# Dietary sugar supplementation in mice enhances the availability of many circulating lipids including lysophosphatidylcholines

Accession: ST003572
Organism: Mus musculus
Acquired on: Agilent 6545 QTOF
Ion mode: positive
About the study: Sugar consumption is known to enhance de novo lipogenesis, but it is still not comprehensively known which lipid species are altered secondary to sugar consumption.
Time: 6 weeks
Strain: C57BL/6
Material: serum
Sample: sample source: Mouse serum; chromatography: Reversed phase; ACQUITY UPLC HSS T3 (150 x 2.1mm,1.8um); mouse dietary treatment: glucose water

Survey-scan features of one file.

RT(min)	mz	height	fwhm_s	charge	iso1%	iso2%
24.96	1033.0	3.1e2	3	-	-	-
24.98	849.5	3.0e2	3	-	-	-
25.00	932.9	3.3e2	3	-	-	-
25.01	656.4	2.7e2	2	-	-	-
25.03	529.4	6.4e2	11	-	-	-
25.03	906.9	4.0e2	4	1	79	-
25.03	672.4	3.6e2	29	-	-	-
25.04	397.4	1.3e3	5	-	-	-
25.04	526.4	3.6e2	21	-	-	-
25.05	515.4	1.1e3	11	-	-	-
25.05	696.7	6.6e2	8	-	-	-
25.05	765.6	4.9e2	56	-	-	-
25.06	864.5	3.3e2	4	-	-	-
25.06	678.5	3.1e2	4	-	-	-
25.06	590.4	2.6e2	6	-	-	-
25.06	398.4	4.8e2	7	-	-	-
25.07	980.6	2.8e2	5	-	-	-
25.08	488.4	4.3e2	7	-	-	-
25.08	893.5	2.8e2	5	-	-	-
25.09	722.5	3.5e2	7	-	-	-
25.10	862.9	6.6e2	6	-	-	-
25.10	239.2	4.8e2	14	-	-	-
25.10	1043.0	3.2e2	4	-	-	-
25.11	908.6	3.5e2	9	-	-	-
25.11	697.7	3.2e2	5	-	-	-
25.11	946.9	1.7e3	5	1	78	26
25.11	993.0	4.9e2	4	-	-	-
25.11	473.4	4.4e2	8	-	-	-
25.11	482.4	3.9e2	28	-	-	-
25.11	820.5	2.9e2	8	-	-	-
25.11	212.2	2.3e2	3	-	-	-
25.12	1005.0	6.9e2	5	-	-	-
25.12	1031.0	6.1e2	4	1	58	-
25.12	972.9	5.1e2	5	1	90	-
25.13	1017.0	1.3e3	6	1	78	24
25.13	1195.1	5.8e2	4	1	82	-
25.14	836.6	4.0e2	6	-	-	-
25.15	991.0	1.5e3	5	1	82	-
25.16	227.2	5.6e2	60	-	-	-
25.16	656.4	3.0e2	4	-	-	-
25.16	670.7	8.0e2	5	1	61	-
25.16	1006.0	4.2e2	4	-	-	-
25.17	849.5	2.7e2	5	-	-	-
25.18	805.5	3.2e2	7	-	-	-
25.19	283.3	1.4e3	12	-	-	-
25.19	239.2	5.5e2	21	-	-	-
25.19	864.5	3.4e2	17	-	-	-
25.19	980.6	3.2e2	5	-	-	-
25.20	438.4	3.3e2	10	-	-	-
25.20	952.6	2.5e2	4	-	-	-
25.21	488.4	3.7e2	19	-	-	-
25.21	893.5	2.9e2	3	-	-	-
25.22	836.6	2.7e2	3	-	-	-
25.23	515.4	1.4e3	12	-	-	-
25.25	628.4	2.8e2	4	-	-	-
25.29	529.4	6.9e2	19	-	-	-
25.30	634.5	2.9e2	6	-	-	-
25.30	974.9	3.9e2	3	1	88	-
25.31	502.4	5.9e2	34	-	-	-
25.33	515.4	1.2e3	18	-	-	-
25.34	722.5	2.9e2	5	-	-	-
25.35	744.5	3.9e2	4	-	-	-
25.35	805.5	2.9e2	6	-	-	-
25.37	1263.2	5.8e2	5	1	103	-
25.39	429.4	5.7e2	21	-	-	-
25.41	700.4	3.0e2	9	-	-	-
25.41	908.6	2.7e2	4	-	-	-
25.43	766.5	2.8e2	3	-	-	-
25.44	690.6	3.7e2	13	-	-	-
25.44	805.5	2.4e2	3	-	-	-
25.45	283.3	1.3e3	20	-	-	-
25.46	820.5	3.1e2	6	-	-	-
25.46	893.5	2.8e2	6	-	-	-
25.49	438.4	3.1e2	8	-	-	-
25.49	678.5	2.3e2	4	-	-	-
25.50	849.5	2.6e2	3	-	-	-
25.55	836.6	3.7e2	12	-	-	-
25.55	744.5	2.9e2	12	-	-	-
25.55	864.5	2.6e2	9	-	-	-
25.56	980.6	2.7e2	3	-	-	-
25.59	478.4	5.1e2	98	-	-	-
25.63	239.2	5.1e2	18	-	-	-
25.64	936.6	4.0e2	98	-	-	-
25.67	257.1	2.4e2	4	-	-	-
25.68	761.5	2.3e2	4	-	-	-
25.69	482.4	3.9e2	18	-	-	-
25.70	690.6	3.5e2	8	-	-	-
25.70	678.5	2.7e2	5	-	-	-
25.71	502.4	3.8e2	3	-	-	-
25.72	526.4	3.9e2	17	-	-	-
25.72	672.4	3.8e2	16	-	-	-
25.72	628.4	2.6e2	5	-	-	-
25.74	980.6	2.5e2	2	-	-	-
25.78	515.4	1.4e3	14	-	-	-
25.78	864.5	2.8e2	3	-	-	-
25.78	744.5	2.7e2	4	-	-	-
25.79	488.4	4.0e2	12	-	-	-
25.80	836.6	3.1e2	11	-	-	-
25.81	765.6	3.2e2	14	-	-	-
25.82	678.5	3.3e2	4	-	-	-
